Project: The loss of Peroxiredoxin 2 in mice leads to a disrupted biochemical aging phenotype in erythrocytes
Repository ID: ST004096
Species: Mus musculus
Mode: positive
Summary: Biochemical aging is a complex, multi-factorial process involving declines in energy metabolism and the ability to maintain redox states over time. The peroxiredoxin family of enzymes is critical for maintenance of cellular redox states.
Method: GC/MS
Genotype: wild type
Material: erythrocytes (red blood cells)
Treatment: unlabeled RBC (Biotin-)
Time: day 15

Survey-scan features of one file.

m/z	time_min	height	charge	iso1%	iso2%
253.1	11.92	2.2e5	1	20	13
316.2	11.92	2.0e5	-	-	-
341.2	11.92	1.9e5	1	37	14
611.2	11.92	1.9e5	-	-	-
285.1	11.92	1.7e5	1	22	15
135.1	11.92	1.7e5	-	-	-
369.5	11.92	1.6e5	-	-	-
72.1	11.92	1.6e5	-	-	-
283.1	11.92	1.6e5	-	-	-
385.1	11.92	1.6e5	-	-	-
369.1	11.92	1.6e5	-	-	-
243.2	11.92	1.4e5	-	-	-
226.2	11.92	1.3e5	-	-	-
55.2	11.92	1.3e5	-	-	-
268.2	11.92	1.2e5	-	-	-
193.1	11.92	1.1e5	-	-	-
269.1	11.92	1.1e5	-	-	-
370.2	11.92	9.4e4	-	-	-
145.8	11.92	8.8e4	-	-	-
312.8	11.92	8.3e4	-	-	-
252.1	11.92	8.2e4	-	-	-
267.2	11.92	8.0e4	-	-	-
181.0	11.92	8.0e4	-	-	-
119.0	11.92	7.4e4	-	-	-
195.2	11.92	6.5e4	-	-	-
205.3	11.92	6.3e4	-	-	-
237.3	11.92	6.0e4	-	-	-
217.2	11.93	2.6e5	1	15	-
133.1	11.93	2.3e5	-	-	-
314.3	11.93	2.3e5	-	-	-
225.2	11.93	2.2e5	-	-	-
77.0	11.93	1.7e5	-	-	-
210.2	11.93	1.3e5	-	-	-
209.1	11.93	1.2e5	-	-	-
190.9	11.93	1.2e5	-	-	-
295.2	11.93	1.2e5	-	-	-
129.0	11.93	1.1e5	1	18	-
96.1	11.93	8.6e4	-	-	-
59.0	11.93	8.0e4	-	-	-
224.7	11.93	7.9e4	-	-	-
294.2	11.93	7.2e4	-	-	-
223.2	11.93	6.4e4	-	-	-
57.1	11.95	6.0e4	-	-	-
95.3	11.96	6.1e4	-	-	-
206.0	11.97	9.7e4	-	-	-
298.8	12.01	1.2e5	-	-	-
243.0	12.01	8.9e4	-	-	-
192.9	12.01	6.6e4	-	-	-
221.2	12.01	6.5e4	-	-	-
211.1	12.01	2.2e5	1	18	-
342.2	12.01	1.8e5	-	-	-
191.2	12.01	1.6e5	-	-	-
227.0	12.01	1.4e5	-	-	-
315.1	12.01	1.3e5	1	33	-
227.3	12.01	1.2e5	-	-	-
343.1	12.01	9.6e4	1	17	-
217.2	12.01	9.6e4	-	-	-
69.1	12.01	7.3e4	-	-	-
131.1	12.01	6.9e4	-	-	-
270.2	12.01	6.0e4	-	-	-
72.3	12.02	1.3e5	-	-	-
148.1	12.03	8.4e4	-	-	-
69.1	12.04	9.8e4	-	-	-
54.1	12.04	9.7e4	-	-	-
80.0	12.04	7.2e4	-	-	-
95.0	12.04	1.2e5	-	-	-
77.0	12.04	9.8e4	-	-	-
280.9	12.04	9.6e4	-	-	-
337.3	12.04	7.2e4	-	-	-
299.2	12.05	1.3e5	-	-	-
206.6	12.05	1.5e5	-	-	-
93.1	12.05	7.7e4	-	-	-
79.0	12.05	7.2e4	-	-	-
84.2	12.05	6.6e4	-	-	-
115.1	12.05	6.3e4	-	-	-
83.1	12.05	6.3e4	-	-	-
70.0	12.05	6.0e4	-	-	-
69.1	12.06	2.4e5	-	-	-
145.2	12.06	2.0e5	-	-	-
74.1	12.06	1.6e5	-	-	-
68.1	12.06	1.4e5	-	-	-
67.1	12.06	1.4e5	-	-	-
132.1	12.06	1.4e5	-	-	-
81.1	12.06	1.2e5	-	-	-
54.2	12.06	1.1e5	-	-	-
130.1	12.06	1.0e5	-	-	-
96.1	12.06	1.0e5	-	-	-
57.1	12.06	1.0e5	-	-	-
82.1	12.06	7.9e4	-	-	-
222.3	12.06	7.6e4	-	-	-
83.7	12.06	7.5e4	-	-	-
116.3	12.06	7.1e4	-	-	-
218.1	12.06	6.8e4	-	-	-
97.1	12.06	6.6e4	-	-	-
143.0	12.06	6.1e4	-	-	-
338.3	12.06	6.0e4	-	-	-
281.1	12.06	1.7e5	-	-	-
61.1	12.06	7.4e4	-	-	-
71.2	12.06	6.3e4	-	-	-
94.0	12.06	6.1e4	-	-	-
146.8	12.07	2.1e5	-	-	-
131.1	12.07	1.1e5	-	-	-
56.0	12.07	6.3e4	-	-	-
146.1	12.07	8.6e4	-	-	-
217.2	12.07	6.4e4	-	-	-
128.8	12.08	6.8e4	-	-	-
117.3	12.09	8.6e4	-	-	-
206.6	12.10	2.1e5	-	-	-
146.7	12.13	1.7e5	-	-	-
93.0	12.14	7.0e4	-	-	-
133.0	12.15	1.8e5	-	-	-
71.1	12.15	1.2e5	-	-	-
89.1	12.15	6.9e4	-	-	-
85.2	12.15	6.4e4	-	-	-
57.1	12.15	2.2e5	-	-	-
69.0	12.15	2.0e5	-	-	-
130.2	12.15	1.6e5	-	-	-
72.1	12.15	1.6e5	-	-	-
56.1	12.15	1.3e5	-	-	-
128.4	12.15	1.2e5	-	-	-
201.2	12.15	1.1e5	-	-	-
313.3	12.15	1.1e5	-	-	-
144.3	12.15	1.0e5	-	-	-
339.4	12.15	1.0e5	-	-	-
96.1	12.15	9.8e4	-	-	-
340.3	12.15	9.6e4	-	-	-
83.1	12.15	9.3e4	-	-	-
97.1	12.15	8.0e4	-	-	-
143.1	12.15	7.9e4	-	-	-
67.2	12.15	7.5e4	-	-	-
282.2	12.15	7.1e4	-	-	-
314.3	12.15	6.6e4	-	-	-
59.0	12.15	6.3e4	-	-	-
171.0	12.15	6.3e4	-	-	-
81.2	12.15	6.0e4	-	-	-
149.1	12.15	8.5e4	-	-	-
206.3	12.15	8.0e4	-	-	-
79.1	12.15	7.7e4	-	-	-
114.9	12.15	7.5e4	-	-	-
187.4	12.15	6.8e4	-	-	-
217.2	12.17	6.0e4	-	-	-
201.4	12.19	8.7e4	-	-	-
160.1	12.19	2.0e5	1	18	13
172.1	12.19	1.9e5	-	-	-
143.3	12.19	1.6e5	-	-	-
173.1	12.19	1.4e5	-	-	-
145.1	12.19	1.3e5	-	-	-
170.2	12.19	1.3e5	-	-	-
100.0	12.19	1.2e5	-	-	-
115.2	12.19	1.2e5	-	-	-
130.1	12.19	1.2e5	-	-	-
142.2	12.19	1.1e5	-	-	-
86.2	12.19	8.9e4	-	-	-
201.1	12.19	8.7e4	-	-	-
114.3	12.19	7.6e4	-	-	-
186.2	12.19	7.6e4	-	-	-
214.2	12.19	6.9e4	-	-	-
59.1	12.19	6.8e4	-	-	-
156.4	12.20	9.0e4	-	-	-
102.1	12.20	6.0e4	-	-	-
146.6	12.20	1.6e5	-	-	-
205.2	12.20	6.0e4	-	-	-
132.8	12.21	7.8e4	-	-	-
191.0	12.22	9.7e4	-	-	-
55.2	12.24	6.4e4	-	-	-
300.0	12.26	9.1e4	-	-	-
209.1	12.27	9.5e4	-	-	-
69.1	12.32	7.4e4	-	-	-
65.9	12.32	6.0e4	-	-	-
206.5	12.35	1.8e5	-	-	-
191.0	12.35	1.2e5	-	-	-
204.1	12.35	1.4e5	-	-	-
72.4	12.36	1.2e5	-	-	-
57.0	12.37	7.0e4	-	-	-
66.3	12.37	6.4e4	-	-	-
133.3	12.37	1.0e5	-	-	-
74.1	12.37	8.2e4	-	-	-
148.1	12.38	1.1e5	-	-	-
280.9	12.39	7.6e4	-	-	-
119.4	12.40	9.8e4	-	-	-
104.1	12.41	2.1e5	-	-	-
90.3	12.41	2.1e5	-	-	-
78.1	12.41	2.0e5	-	-	-
69.1	12.41	1.7e5	-	-	-
117.1	12.41	1.7e5	-	-	-
134.1	12.41	1.4e5	-	-	-
79.0	12.41	1.2e5	-	-	-
65.0	12.41	1.1e5	-	-	-
85.2	12.41	1.0e5	-	-	-
118.9	12.41	9.1e4	-	-	-
106.1	12.41	8.8e4	-	-	-
300.2	12.41	8.5e4	-	-	-
54.2	12.41	8.2e4	-	-	-
81.1	12.41	8.1e4	-	-	-
301.2	12.41	7.4e4	-	-	-
131.4	12.41	6.9e4	-	-	-
84.3	12.41	6.7e4	-	-	-
71.1	12.41	2.1e5	-	-	-
90.0	12.41	1.9e5	-	-	-
77.0	12.41	1.5e5	-	-	-
